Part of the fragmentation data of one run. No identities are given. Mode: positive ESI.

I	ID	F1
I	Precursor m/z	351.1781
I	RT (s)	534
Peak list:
90.9771 0.031,
123.0405 0.036,
132.9862 0.050,
179.0633 0.033,
181.0795 0.060,
193.0828 0.045,
209.0770 0.117,
221.1108 0.033,
223.0947 0.078,
235.1255 0.042,
237.1051 0.031,
277.1419 0.037,
291.1544 0.061,
292.1569 0.033,
293.1325 0.074,
349.1820 1.000,
349.2329 0.048,
351.1759 0.093

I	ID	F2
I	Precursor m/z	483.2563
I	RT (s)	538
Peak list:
123.0405 0.891,
137.0572 0.278,
163.0730 0.210,
181.0840 0.531,
193.0822 0.301,
209.0748 0.396,
221.1126 0.234,
223.0907 0.272,
235.0934 0.237,
235.1315 0.321,
237.1100 0.343,
239.1247 0.260,
251.1271 0.180,
255.1215 0.174,
293.1704 0.168,
295.1501 0.271,
351.1761 0.240,
481.2643 1.000

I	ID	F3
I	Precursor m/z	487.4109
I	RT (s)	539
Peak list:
123.0415 0.089,
137.0586 0.031,
153.0490 0.023,
165.0505 0.034,
179.0668 0.031,
181.0804 0.053,
193.0816 0.028,
207.0992 0.023,
209.0812 0.023,
235.0950 0.024,
253.1016 0.038,
265.1006 0.020,
267.1190 0.026,
283.1089 0.027,
297.1280 0.027,
485.2730 0.039,
485.3947 0.153,
487.4113 1.000

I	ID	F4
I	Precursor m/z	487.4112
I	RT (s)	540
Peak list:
121.0624 0.032,
123.0409 0.100,
158.9636 0.038,
179.0684 0.032,
179.1034 0.044,
181.0829 0.044,
183.0607 0.036,
184.8890 0.038,
193.1210 0.027,
195.0992 0.035,
197.0773 0.074,
209.0771 0.074,
255.1199 0.034,
283.1113 0.030,
485.2668 0.030,
485.3229 0.027,
485.3970 0.096,
487.4108 1.000

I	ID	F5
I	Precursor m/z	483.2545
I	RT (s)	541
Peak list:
123.0404 0.734,
137.0568 0.341,
179.0689 0.393,
181.0813 0.393,
183.0614 0.306,
193.0809 0.360,
195.0997 0.313,
197.0776 0.346,
209.0785 0.310,
221.1136 0.258,
223.0956 0.410,
235.1301 0.591,
237.1096 0.486,
251.1251 0.354,
277.1375 0.260,
293.1367 0.273,
481.2630 1.000,
483.2586 0.353

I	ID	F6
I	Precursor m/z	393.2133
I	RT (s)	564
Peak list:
90.9760 0.072,
123.0406 0.083,
158.9635 0.072,
181.0846 0.089,
193.0838 0.081,
205.0812 0.049,
209.0777 0.065,
221.1145 0.077,
223.0936 0.139,
237.1080 0.076,
279.1576 0.045,
319.1859 0.050,
333.1662 0.056,
335.1833 0.127,
391.2124 0.129,
391.2434 0.171,
391.2839 0.086,
393.2100 1.000

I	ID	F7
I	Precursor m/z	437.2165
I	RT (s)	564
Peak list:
123.0402 0.746,
163.0725 0.197,
165.0865 0.250,
179.0661 0.259,
184.8885 1.000,
191.0627 0.200,
193.0810 0.584,
195.0972 0.259,
209.0775 0.466,
211.0903 0.190,
221.1133 0.256,
223.0927 0.261,
237.1108 0.224,
251.1225 0.242,
252.8752 0.198,
435.1985 0.269,
435.2378 0.273,
435.3053 0.281

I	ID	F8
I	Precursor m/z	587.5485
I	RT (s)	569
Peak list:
123.0411 0.049,
137.0576 0.022,
181.0829 0.030,
183.0616 0.022,
184.8875 0.019,
193.0826 0.022,
195.1006 0.035,
197.0788 0.040,
209.0767 0.035,
221.1155 0.018,
252.8789 0.023,
255.1182 0.028,
269.1339 0.020,
329.1566 0.054,
341.1556 0.020,
529.4543 0.036,
585.4866 0.150,
587.5487 1.000

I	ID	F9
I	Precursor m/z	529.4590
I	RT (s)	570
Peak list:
90.9770 0.040,
123.0417 0.071,
137.0564 0.044,
158.9613 0.060,
181.0819 0.050,
195.0993 0.035,
197.0751 0.028,
200.9515 0.033,
209.0774 0.041,
223.0914 0.027,
226.9499 0.025,
237.1073 0.028,
251.1244 0.023,
255.1211 0.028,
267.1251 0.030,
526.2890 0.032,
527.4451 0.165,
529.4585 1.000

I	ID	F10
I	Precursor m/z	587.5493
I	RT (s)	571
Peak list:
123.0406 0.069,
137.0568 0.045,
158.9635 0.026,
165.0540 0.018,
179.0656 0.020,
181.0808 0.018,
195.0964 0.040,
197.0757 0.019,
211.0927 0.025,
252.8757 0.029,
255.1212 0.031,
269.1343 0.031,
313.1574 0.031,
329.1610 0.020,
529.4568 0.027,
585.2778 0.018,
585.4854 0.121,
587.5481 1.000

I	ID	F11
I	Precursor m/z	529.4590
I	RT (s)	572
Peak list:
90.9765 0.039,
123.0405 0.157,
137.0557 0.046,
158.9629 0.063,
181.0840 0.054,
197.0751 0.035,
200.9515 0.033,
209.0779 0.063,
211.0941 0.033,
223.0949 0.037,
226.9515 0.028,
237.1087 0.046,
255.1195 0.067,
271.1138 0.043,
325.1587 0.030,
526.2955 0.033,
527.4395 0.159,
529.4584 1.000

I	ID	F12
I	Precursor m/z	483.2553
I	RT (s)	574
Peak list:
123.0403 0.542,
137.0568 0.186,
177.0866 0.294,
179.0677 0.202,
179.1037 0.223,
181.0827 0.259,
193.0829 0.235,
195.0989 0.231,
209.0809 0.150,
223.0924 0.206,
235.1309 0.288,
237.1101 0.417,
251.1233 0.183,
255.1242 0.160,
293.1339 0.141,
295.1497 0.240,
351.1825 0.123,
481.2637 1.000

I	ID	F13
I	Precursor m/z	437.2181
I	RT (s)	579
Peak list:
123.0416 0.713,
137.0563 0.318,
179.0655 0.332,
181.0828 0.227,
184.8889 1.000,
191.0670 0.373,
193.0824 0.739,
195.0966 0.360,
209.0785 0.398,
221.1124 0.287,
235.1309 0.497,
237.1080 0.418,
251.1235 0.296,
253.1024 0.258,
265.1053 0.292,
377.2614 0.269,
435.2303 0.466,
435.2752 0.223

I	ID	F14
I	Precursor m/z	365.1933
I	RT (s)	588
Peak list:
90.9762 1.000,
121.0601 0.126,
123.0413 0.205,
137.0549 0.155,
158.9623 0.652,
179.0663 0.215,
184.8869 0.124,
193.0809 0.185,
209.0757 0.167,
223.0916 0.170,
226.9498 0.304,
251.1258 0.127,
307.1507 0.172,
309.1658 0.183,
363.1769 0.278,
363.2155 0.152,
363.2499 0.119,
365.1881 0.378

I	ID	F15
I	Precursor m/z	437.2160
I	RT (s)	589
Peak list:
121.0627 0.304,
123.0405 0.987,
179.0668 0.506,
181.0840 0.558,
184.8860 0.850,
193.0815 0.727,
195.0979 0.369,
197.0775 0.350,
205.0827 0.312,
209.0774 1.000,
237.1080 0.621,
249.1092 0.463,
252.8764 0.367,
267.1211 0.510,
307.1508 0.355,
435.2177 0.431,
435.2714 0.380,
435.3061 0.387

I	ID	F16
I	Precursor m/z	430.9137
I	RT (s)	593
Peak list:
90.9765 0.603,
123.0414 0.288,
137.0957 0.086,
158.9635 1.000,
181.0824 0.124,
183.0606 0.104,
184.8887 0.189,
193.0820 0.114,
197.0782 0.130,
207.0985 0.072,
209.0773 0.146,
226.9494 0.463,
229.0056 0.082,
267.1193 0.086,
295.1145 0.083,
297.1291 0.100,
375.2447 0.103,
429.3105 0.121

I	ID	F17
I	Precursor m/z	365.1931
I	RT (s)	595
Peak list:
90.9761 1.000,
121.0619 0.140,
123.0408 0.187,
137.0549 0.098,
158.9624 0.404,
184.8899 0.137,
193.0820 0.138,
209.0758 0.109,
223.0932 0.108,
226.9509 0.290,
233.1157 0.095,
237.1431 0.094,
251.1243 0.128,
265.1406 0.102,
363.1754 0.177,
363.2044 0.138,
363.2419 0.091,
365.1907 0.289

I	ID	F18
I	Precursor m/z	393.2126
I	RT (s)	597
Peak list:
90.9763 0.052,
123.0410 0.045,
158.9644 0.049,
165.0882 0.041,
179.1066 0.037,
193.0817 0.107,
209.0774 0.099,
221.1151 0.071,
235.1268 0.054,
251.1268 0.054,
277.1416 0.047,
333.1681 0.038,
335.1468 0.037,
335.1845 0.044,
337.1619 0.046,
391.2008 0.074,
391.2478 0.079,
393.2100 1.000

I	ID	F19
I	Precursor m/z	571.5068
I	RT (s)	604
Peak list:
123.0421 0.104,
137.0569 0.074,
179.0667 0.034,
181.0815 0.071,
193.0821 0.047,
195.0981 0.067,
197.0765 0.055,
209.0784 0.046,
211.0932 0.033,
223.0930 0.033,
237.1082 0.058,
255.1213 0.048,
269.1367 0.046,
325.1619 0.032,
329.1551 0.041,
569.3126 0.138,
569.4885 0.175,
571.5057 1.000

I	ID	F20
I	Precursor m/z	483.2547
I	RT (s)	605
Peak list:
121.0620 0.210,
123.0410 0.647,
137.0562 0.187,
179.0664 0.370,
181.0834 0.379,
183.0614 0.189,
193.0831 0.407,
195.0998 0.275,
197.0766 0.262,
221.1118 0.221,
223.0934 0.309,
235.1283 0.260,
237.1086 0.415,
255.1201 0.204,
295.1486 0.200,
351.1739 0.215,
481.2616 1.000,
483.2543 0.204

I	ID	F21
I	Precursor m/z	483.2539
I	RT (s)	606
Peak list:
123.0411 0.792,
137.0557 0.196,
179.0662 0.220,
181.0827 0.571,
193.0826 0.209,
195.0973 0.198,
209.0783 0.278,
221.1124 0.186,
223.0924 0.218,
235.1301 0.220,
237.1071 0.599,
253.1404 0.233,
255.1193 0.274,
267.1217 0.167,
293.1339 0.203,
295.1491 0.236,
481.2653 1.000,
483.2554 0.191

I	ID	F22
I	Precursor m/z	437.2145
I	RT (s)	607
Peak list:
121.0625 0.347,
123.0402 1.000,
137.0577 0.504,
162.9980 0.313,
179.0672 0.396,
191.0665 0.320,
193.0829 0.733,
209.0780 0.755,
221.1107 0.321,
237.1087 0.835,
251.0850 0.409,
251.1248 0.488,
267.1198 0.327,
307.1514 0.362,
377.1933 0.327,
435.2131 0.556,
435.2769 0.423,
435.3038 0.343

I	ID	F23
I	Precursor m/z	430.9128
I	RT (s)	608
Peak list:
90.9762 0.837,
123.0405 0.291,
123.0782 0.077,
137.0563 0.084,
158.9629 1.000,
181.0831 0.103,
193.0846 0.114,
197.0777 0.165,
209.0777 0.292,
221.1128 0.125,
223.0927 0.150,
226.9501 0.538,
237.1103 0.081,
255.1161 0.092,
265.1008 0.076,
269.1314 0.094,
429.2439 0.102,
429.3135 0.229

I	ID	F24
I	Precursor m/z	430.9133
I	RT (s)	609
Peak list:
90.9765 0.655,
123.0393 0.140,
137.0557 0.069,
158.9626 1.000,
164.0781 0.067,
179.0656 0.073,
181.0821 0.097,
183.0641 0.082,
184.8860 0.107,
197.0763 0.138,
209.0799 0.182,
226.9493 0.461,
235.1309 0.069,
251.1252 0.070,
255.1172 0.089,
295.1193 0.070,
428.2289 0.072,
429.3191 0.131

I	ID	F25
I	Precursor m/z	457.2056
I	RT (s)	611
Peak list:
121.0616 0.188,
123.0409 1.000,
137.0566 0.533,
165.0507 0.268,
181.0826 0.484,
183.0621 0.256,
193.0840 0.236,
195.0970 0.271,
197.0789 0.331,
209.0776 0.417,
211.0936 0.275,
237.1091 0.391,
251.1263 0.263,
255.1205 0.495,
267.1186 0.241,
269.1373 0.197,
325.1642 0.195,
455.2278 0.209

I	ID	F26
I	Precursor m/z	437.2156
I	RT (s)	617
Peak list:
123.0411 1.000,
137.0578 0.417,
181.0822 0.670,
184.8884 0.270,
193.0823 0.645,
195.0989 0.369,
205.0835 0.291,
209.0775 0.429,
223.0940 0.364,
235.1283 0.264,
237.1077 0.361,
251.1228 0.616,
267.1205 0.272,
291.1515 0.249,
351.1776 0.242,
435.2068 0.445,
435.2622 0.492,
435.3087 0.310

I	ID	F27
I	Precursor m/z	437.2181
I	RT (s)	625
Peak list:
121.0606 0.422,
123.0406 0.989,
137.0580 0.562,
177.0872 0.587,
179.0664 0.662,
181.0817 0.563,
193.0821 1.000,
209.0762 0.735,
221.1148 0.424,
237.1127 0.443,
251.0886 0.385,
251.1266 0.641,
267.1190 0.609,
293.1340 0.406,
435.1998 0.421,
435.2285 0.452,
435.2660 0.463,
435.3070 0.551

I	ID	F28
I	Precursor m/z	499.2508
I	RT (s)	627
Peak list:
90.9766 0.522,
123.0408 1.000,
137.0556 0.479,
158.9635 0.822,
179.0673 0.429,
179.1034 0.223,
181.0823 0.709,
193.0820 0.327,
195.0997 0.351,
197.0775 0.486,
209.0770 0.294,
223.0939 0.265,
226.9502 0.420,
237.1097 0.417,
251.1262 0.376,
255.1180 0.594,
496.3293 0.295,
497.2742 0.286

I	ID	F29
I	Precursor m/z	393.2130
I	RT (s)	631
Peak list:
90.9760 0.050,
123.0399 0.120,
165.0523 0.059,
191.0667 0.068,
193.0817 0.085,
205.0816 0.052,
209.0763 0.096,
223.0919 0.068,
235.1292 0.057,
237.1098 0.068,
249.1079 0.057,
279.1177 0.047,
323.1442 0.052,
333.1689 0.078,
335.1806 0.139,
391.2028 0.141,
391.2475 0.140,
393.2086 1.000

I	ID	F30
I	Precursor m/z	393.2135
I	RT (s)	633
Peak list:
90.9767 0.058,
123.0405 0.091,
179.0662 0.050,
179.1026 0.044,
191.0679 0.060,
193.0782 0.049,
195.0953 0.053,
207.0990 0.066,
209.0764 0.114,
221.1163 0.062,
223.0906 0.108,
235.1306 0.063,
251.1227 0.047,
277.1360 0.045,
335.1833 0.068,
391.2063 0.115,
391.2407 0.117,
393.2091 1.000

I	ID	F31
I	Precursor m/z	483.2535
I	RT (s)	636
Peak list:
121.0620 0.215,
123.0392 0.678,
137.0563 0.357,
179.0677 0.247,
181.0813 0.574,
193.0811 0.330,
195.0976 0.267,
209.0771 0.416,
221.1147 0.262,
223.0947 0.356,
235.1304 0.353,
237.1095 0.670,
255.1219 0.232,
293.1303 0.236,
295.1516 0.335,
351.1797 0.298,
481.2631 1.000,
483.2537 0.236

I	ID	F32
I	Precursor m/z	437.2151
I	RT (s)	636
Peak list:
123.0421 0.913,
137.0570 0.505,
163.0735 0.293,
181.0834 0.274,
193.0822 0.771,
195.1000 0.274,
209.0786 1.000,
211.0932 0.277,
223.0930 0.269,
235.1272 0.466,
237.1089 0.462,
251.0867 0.273,
251.1214 0.396,
267.1218 0.333,
291.1598 0.283,
307.1476 0.312,
435.1963 0.748,
435.2652 0.371

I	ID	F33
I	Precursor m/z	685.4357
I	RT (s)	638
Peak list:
123.0404 0.009,
137.0553 0.008,
209.0759 0.005,
255.1190 0.005,
329.1579 0.005,
685.4352 1.000

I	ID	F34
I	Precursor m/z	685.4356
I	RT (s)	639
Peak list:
123.0404 0.007,
683.6025 0.006,
685.4358 1.000

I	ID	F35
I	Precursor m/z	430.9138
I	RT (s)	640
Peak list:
90.9759 0.708,
121.0597 0.082,
123.0414 0.423,
137.0566 0.083,
158.9636 1.000,
162.9952 0.083,
179.0668 0.132,
181.0835 0.086,
195.0984 0.098,
197.0774 0.266,
209.0778 0.272,
223.0911 0.141,
226.9505 0.460,
237.1057 0.100,
255.1165 0.248,
295.1121 0.115,
429.2129 0.148,
429.3157 0.259

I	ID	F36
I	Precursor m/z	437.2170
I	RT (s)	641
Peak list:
121.0620 0.348,
123.0404 0.595,
181.0815 0.372,
191.0665 0.447,
193.0816 0.859,
195.1007 0.467,
209.0788 1.000,
235.0930 0.410,
235.1284 0.388,
237.1080 0.396,
251.1222 0.438,
267.1183 0.503,
277.1375 0.381,
379.2065 0.392,
435.2038 0.519,
435.2285 0.489,
435.2703 0.560,
435.3067 0.561

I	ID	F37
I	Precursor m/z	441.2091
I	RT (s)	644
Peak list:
121.0615 0.232,
123.0413 1.000,
137.0546 0.280,
181.0831 0.477,
183.0590 0.241,
193.0837 0.405,
195.0981 0.261,
197.0771 0.321,
209.0769 0.229,
223.0916 0.277,
237.1096 0.673,
237.1444 0.194,
251.1244 0.316,
255.1209 0.218,
267.1194 0.257,
295.1501 0.226,
311.1434 0.210,
439.2285 0.363

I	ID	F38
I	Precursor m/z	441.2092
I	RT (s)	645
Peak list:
121.0616 0.349,
123.0405 1.000,
137.0567 0.463,
179.0653 0.312,
179.1041 0.388,
181.0834 0.436,
183.0625 0.299,
193.0831 0.458,
195.0976 0.402,
197.0770 0.535,
209.0766 0.514,
235.1292 0.280,
237.1103 0.664,
251.1238 0.380,
255.1191 0.487,
267.1193 0.265,
295.1504 0.274,
439.2333 0.300

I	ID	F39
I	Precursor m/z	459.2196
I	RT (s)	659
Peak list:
121.0608 0.270,
123.0410 1.000,
137.0563 0.588,
165.0508 0.226,
179.0684 0.270,
181.0823 0.409,
183.0619 0.299,
193.0831 0.262,
195.0975 0.323,
197.0781 0.458,
237.1105 0.326,
253.1396 0.221,
255.1181 0.365,
267.1186 0.192,
269.1352 0.343,
325.1631 0.223,
329.1576 0.262,
457.2401 0.260

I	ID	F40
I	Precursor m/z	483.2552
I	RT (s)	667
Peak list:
123.0407 1.000,
137.0559 0.339,
179.0666 0.352,
181.0823 0.558,
193.0818 0.280,
195.0981 0.386,
197.0785 0.200,
209.0771 0.374,
221.1142 0.265,
223.0932 0.441,
235.1303 0.418,
237.1087 0.490,
251.1251 0.222,
277.1385 0.187,
295.1493 0.294,
351.1813 0.245,
481.2623 0.984,
483.2552 0.311

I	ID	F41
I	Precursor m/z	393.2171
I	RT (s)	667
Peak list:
123.0416 0.313,
177.0847 0.235,
179.0671 0.287,
191.0262 0.195,
193.0826 0.410,
205.0795 0.255,
209.0788 0.369,
223.0926 0.266,
251.1285 0.231,
263.1594 0.225,
277.1380 0.263,
307.1528 0.301,
333.1661 0.257,
333.2005 0.222,
335.1819 0.526,
335.2156 0.286,
391.2021 1.000,
391.2510 0.463

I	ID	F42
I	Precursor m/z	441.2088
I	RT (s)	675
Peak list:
123.0409 1.000,
137.0561 0.326,
177.0877 0.425,
179.0657 0.221,
181.0818 0.596,
183.0602 0.326,
193.0832 0.542,
197.0778 0.452,
209.0772 0.626,
223.0930 0.359,
235.1288 0.294,
237.1086 0.823,
251.1229 0.268,
255.1187 0.515,
307.1521 0.215,
309.1609 0.264,
311.1454 0.225,
439.2228 0.474

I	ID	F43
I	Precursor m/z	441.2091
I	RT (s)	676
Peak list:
121.0616 0.227,
123.0415 1.000,
137.0564 0.424,
179.0670 0.205,
179.1039 0.228,
181.0826 0.598,
183.0617 0.256,
193.0827 0.420,
197.0782 0.261,
209.0770 0.325,
223.0941 0.226,
235.1286 0.311,
237.1094 0.355,
251.1233 0.325,
255.1208 0.369,
267.1177 0.305,
295.1517 0.255,
439.2313 0.237

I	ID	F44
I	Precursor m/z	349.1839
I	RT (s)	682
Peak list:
123.0425 0.034,
163.0737 0.032,
179.1017 0.027,
181.0857 0.033,
193.0805 0.029,
209.0756 0.029,
221.1167 0.029,
235.0947 0.041,
237.1101 0.026,
249.1460 0.024,
277.1381 0.044,
291.1233 0.029,
291.1560 0.046,
293.1350 0.092,
347.1758 0.061,
347.2145 0.032,
347.2543 0.042,
349.1825 1.000

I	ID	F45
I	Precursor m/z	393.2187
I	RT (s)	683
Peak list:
123.0401 0.700,
163.0731 0.340,
179.0664 0.292,
191.0258 0.317,
191.0679 0.324,
193.0847 0.642,
205.0820 0.293,
209.0805 0.519,
221.1137 0.300,
223.0950 0.295,
237.1104 0.305,
251.1259 0.351,
263.1615 0.329,
333.1639 0.416,
335.1829 0.462,
391.2011 1.000,
391.2446 0.792,
391.3132 0.295

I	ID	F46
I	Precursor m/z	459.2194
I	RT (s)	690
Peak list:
121.0618 0.236,
123.0401 1.000,
137.0563 0.495,
138.0634 0.226,
179.0667 0.286,
181.0821 0.488,
183.0596 0.327,
193.0817 0.304,
195.0977 0.320,
197.0777 0.509,
209.0785 0.191,
211.0951 0.219,
237.1105 0.252,
255.1183 0.688,
269.1367 0.325,
325.1606 0.219,
329.1557 0.241,
457.2357 0.225

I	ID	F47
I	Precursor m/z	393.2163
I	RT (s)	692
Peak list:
121.0617 0.295,
123.0399 0.853,
137.0563 0.322,
153.0522 0.385,
177.0880 0.328,
179.0680 0.340,
191.0316 0.385,
193.0824 0.574,
209.0779 0.617,
223.0939 0.597,
235.1303 0.525,
263.1635 0.466,
277.1384 0.556,
329.1518 0.330,
333.1669 0.318,
335.1834 0.770,
391.2028 0.680,
391.2429 1.000

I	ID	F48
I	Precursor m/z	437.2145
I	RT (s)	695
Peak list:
123.0404 1.000,
137.0561 0.368,
165.0495 0.283,
177.0875 0.296,
181.0822 0.508,
191.0665 0.303,
193.0830 0.619,
209.0781 0.814,
211.0916 0.334,
223.0919 0.347,
235.1323 0.385,
237.1090 0.476,
249.1078 0.293,
251.1257 0.510,
267.1164 0.712,
305.2084 0.282,
307.1501 0.346,
435.2263 0.611

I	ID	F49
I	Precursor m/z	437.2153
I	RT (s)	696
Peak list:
121.0614 0.365,
123.0413 0.716,
132.9858 0.247,
137.0554 0.371,
163.0730 0.337,
177.0865 0.277,
179.0661 0.291,
181.0822 0.606,
193.0836 1.000,
195.0967 0.271,
209.0765 0.595,
223.0924 0.339,
235.1312 0.418,
237.1078 0.639,
249.1087 0.241,
251.1233 0.328,
307.1485 0.243,
435.2368 0.708

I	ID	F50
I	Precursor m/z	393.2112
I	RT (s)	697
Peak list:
123.0415 0.080,
181.0825 0.043,
191.0267 0.057,
191.0693 0.040,
193.0829 0.052,
195.1008 0.046,
209.0758 0.051,
221.1122 0.050,
223.0913 0.067,
235.1270 0.045,
237.1090 0.038,
277.1416 0.050,
323.1458 0.038,
333.1682 0.062,
335.1805 0.063,
391.2063 0.100,
391.2476 0.083,
393.2088 1.000

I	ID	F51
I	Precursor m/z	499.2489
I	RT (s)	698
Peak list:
123.0404 1.000,
137.0557 0.405,
158.9636 0.466,
177.0879 0.284,
181.0826 0.571,
193.0824 0.357,
195.0975 0.431,
197.0785 0.343,
209.0788 0.309,
223.0915 0.282,
226.9494 0.374,
237.1092 0.423,
251.1224 0.321,
253.1060 0.260,
253.1407 0.314,
255.1195 0.425,
295.1494 0.275,
325.1620 0.275

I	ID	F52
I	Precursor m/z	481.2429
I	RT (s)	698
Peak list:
123.0407 1.000,
137.0552 0.417,
163.0729 0.232,
177.0887 0.283,
179.0682 0.370,
181.0840 0.558,
193.0814 0.508,
195.0970 0.341,
197.0792 0.311,
209.0773 0.437,
221.1156 0.293,
223.0943 0.423,
237.1075 0.430,
251.1239 0.330,
277.1409 0.331,
295.1507 0.448,
479.2158 0.304,
479.2625 0.367

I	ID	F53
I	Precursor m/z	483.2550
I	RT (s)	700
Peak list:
121.0609 0.088,
123.0415 0.307,
137.0560 0.106,
177.0885 0.115,
179.0660 0.173,
181.0833 0.250,
193.0820 0.205,
195.0981 0.094,
209.0769 0.255,
221.1143 0.111,
223.0918 0.138,
235.1306 0.187,
237.1095 0.243,
255.1185 0.088,
295.1500 0.150,
351.1749 0.099,
481.2621 1.000,
483.2589 0.134

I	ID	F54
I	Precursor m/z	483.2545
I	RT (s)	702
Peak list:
123.0412 0.252,
137.0567 0.086,
179.0670 0.118,
181.0817 0.213,
183.0610 0.073,
193.0828 0.134,
195.0960 0.106,
197.0779 0.111,
209.0770 0.122,
221.1150 0.096,
223.0921 0.080,
235.1273 0.135,
237.1078 0.168,
253.1028 0.073,
255.1159 0.083,
295.1498 0.112,
353.1920 0.092,
481.2602 1.000

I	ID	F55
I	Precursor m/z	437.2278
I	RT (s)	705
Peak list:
123.0411 1.000,
177.0868 0.326,
179.0660 0.307,
179.1030 0.414,
181.0803 0.482,
191.0672 0.405,
193.0831 0.843,
195.1001 0.508,
209.0764 0.596,
211.0941 0.446,
235.1297 0.496,
237.1094 0.493,
267.1212 0.474,
277.1404 0.333,
307.1469 0.395,
435.2197 0.615,
435.2597 0.734,
435.3030 0.367

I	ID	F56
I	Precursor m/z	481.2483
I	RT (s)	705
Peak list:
123.0411 1.000,
137.0557 0.466,
163.0738 0.457,
177.0885 0.494,
179.0660 0.297,
181.0829 0.662,
193.0803 0.407,
195.0993 0.472,
209.0792 0.413,
237.1064 0.707,
251.1234 0.463,
277.1412 0.368,
279.1187 0.276,
279.1559 0.277,
293.1346 0.308,
335.1850 0.289,
479.2155 0.289,
479.2600 0.823

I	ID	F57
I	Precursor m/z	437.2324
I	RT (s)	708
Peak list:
121.0606 0.025,
123.0411 0.116,
137.0555 0.035,
177.0866 0.038,
179.0682 0.039,
181.0841 0.047,
184.8876 0.066,
191.0648 0.028,
193.0832 0.049,
195.0986 0.036,
209.0755 0.050,
249.1083 0.038,
251.0867 0.029,
251.1261 0.029,
307.1484 0.035,
435.2288 0.070,
435.3142 0.035,
437.2350 1.000

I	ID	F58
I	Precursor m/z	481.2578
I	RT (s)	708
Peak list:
121.0596 0.031,
123.0415 0.120,
137.0553 0.041,
177.0866 0.030,
179.0671 0.055,
181.0828 0.067,
193.0821 0.031,
195.0983 0.046,
209.0778 0.038,
221.1136 0.031,
223.0949 0.047,
235.1294 0.056,
237.1103 0.062,
293.1365 0.046,
295.1486 0.046,
351.1737 0.037,
479.2540 0.041,
481.2620 1.000

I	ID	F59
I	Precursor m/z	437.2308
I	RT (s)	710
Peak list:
84.0818 0.020,
90.9773 0.027,
123.0402 0.076,
165.0512 0.021,
184.8891 0.147,
195.0980 0.022,
209.0770 0.029,
223.0910 0.030,
235.0889 0.025,
252.8762 0.053,
277.1379 0.024,
301.1710 0.020,
307.1470 0.023,
371.1641 0.019,
435.2231 0.039,
435.2615 0.030,
437.2355 1.000

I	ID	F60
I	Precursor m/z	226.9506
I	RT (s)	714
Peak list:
90.9763 1.000,
107.0606 0.038,
116.9716 0.027,
124.0868 0.160,
148.0866 0.062,
149.0808 0.025,
158.9630 0.067,
172.0835 0.029

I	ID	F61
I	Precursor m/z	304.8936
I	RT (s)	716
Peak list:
90.9763 1.000,
219.8734 0.151

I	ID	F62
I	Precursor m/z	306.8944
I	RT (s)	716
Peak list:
90.9760 0.226,
202.8713 0.058,
249.1105 0.052,
251.1218 0.067,
305.1572 1.000

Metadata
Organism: Mus musculus
Instrument: maXis
Preparation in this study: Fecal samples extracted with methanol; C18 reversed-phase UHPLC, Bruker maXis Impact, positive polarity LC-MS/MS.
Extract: methanol
Method: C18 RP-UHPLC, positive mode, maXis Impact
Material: feces
Data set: SEED Mouse Fecal
Repository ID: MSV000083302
